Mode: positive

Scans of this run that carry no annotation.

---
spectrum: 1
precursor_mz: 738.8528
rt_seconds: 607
mass_to_charge: [117.0894,235.1590,305.8727,692.9849,735.4994,735.8333,736.1649,736.4963,736.8363,738.8472]
intensity: [0.22,0.25,0.21,0.21,1.00,0.87,0.76,0.39,0.25,0.42]

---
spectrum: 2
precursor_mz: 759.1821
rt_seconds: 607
mass_to_charge: [706.1437,706.8251,740.5038,754.8460,755.1825,755.5170,755.8484,756.1813,756.5154,759.1870]
intensity: [0.11,0.10,0.08,0.09,0.88,1.00,0.65,0.32,0.11,0.07]

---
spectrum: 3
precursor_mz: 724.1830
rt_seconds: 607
mass_to_charge: [685.4340,686.4404,687.4514,706.4816,720.8264,721.1595,721.4904,721.8286,722.1622,722.2245]
intensity: [0.52,0.27,0.08,0.10,0.73,1.00,0.64,0.29,0.19,0.08]

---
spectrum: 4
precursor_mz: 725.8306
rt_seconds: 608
mass_to_charge: [117.0897,685.4343,686.4377,687.4404,706.1490,706.4813,721.8249,722.1676,722.4850,725.8284]
intensity: [0.03,0.28,0.11,0.04,0.07,0.05,0.04,0.04,0.05,1.00]

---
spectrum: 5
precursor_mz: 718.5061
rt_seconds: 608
mass_to_charge: [247.8266,389.2506,554.3706,679.4554,715.4846,715.8190,716.1422,716.4847,716.8220,718.5104]
intensity: [0.23,0.34,0.23,0.25,0.70,1.00,0.51,0.53,0.25,0.26]

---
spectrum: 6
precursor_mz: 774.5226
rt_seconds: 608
mass_to_charge: [721.1646,754.8461,755.1891,770.1890,770.5292,770.8568,771.1940,771.5241,772.8831,774.5281]
intensity: [0.13,0.24,0.12,0.35,0.63,0.48,0.25,0.20,0.10,1.00]

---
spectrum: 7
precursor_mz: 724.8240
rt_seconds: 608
mass_to_charge: [685.4362,686.4368,706.4955,720.8270,721.1583,721.4935,721.8311,722.1640,722.5039,724.8250]
intensity: [0.55,0.20,0.13,0.17,0.91,1.00,0.26,0.20,0.12,0.51]

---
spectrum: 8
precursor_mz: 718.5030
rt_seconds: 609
mass_to_charge: [115.0722,233.1753,267.1752,409.2689,466.8096,525.3523,715.4792,715.8152,716.1494,716.4851]
intensity: [0.22,0.26,0.25,0.26,0.24,0.31,0.95,0.72,1.00,0.60]

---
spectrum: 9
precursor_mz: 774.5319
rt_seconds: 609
mass_to_charge: [720.8178,754.8434,755.1795,755.5197,755.8487,770.1932,770.5244,770.8611,772.1879,774.5240]
intensity: [0.11,0.19,0.10,0.11,0.10,0.23,0.72,0.18,0.12,1.00]

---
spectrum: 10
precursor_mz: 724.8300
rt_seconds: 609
mass_to_charge: [447.2971,685.4310,686.4454,706.1494,720.8209,721.1581,721.4943,721.8300,722.1691,724.8238]
intensity: [0.19,0.57,0.36,0.18,0.47,0.91,1.00,0.62,0.23,0.77]

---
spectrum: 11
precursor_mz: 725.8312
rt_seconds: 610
mass_to_charge: [215.1456,244.1647,685.4408,686.4384,706.4871,721.8267,722.1630,723.8372,724.1733,725.8307]
intensity: [0.02,0.03,0.09,0.03,0.02,0.03,0.02,0.02,0.03,1.00]

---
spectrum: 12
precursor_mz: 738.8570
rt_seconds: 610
mass_to_charge: [108.0842,117.0875,665.4427,706.8136,725.4967,735.4926,735.8383,736.0122,736.1649,736.4960]
intensity: [0.47,0.46,0.48,0.58,0.44,1.00,0.82,0.54,0.92,0.92]
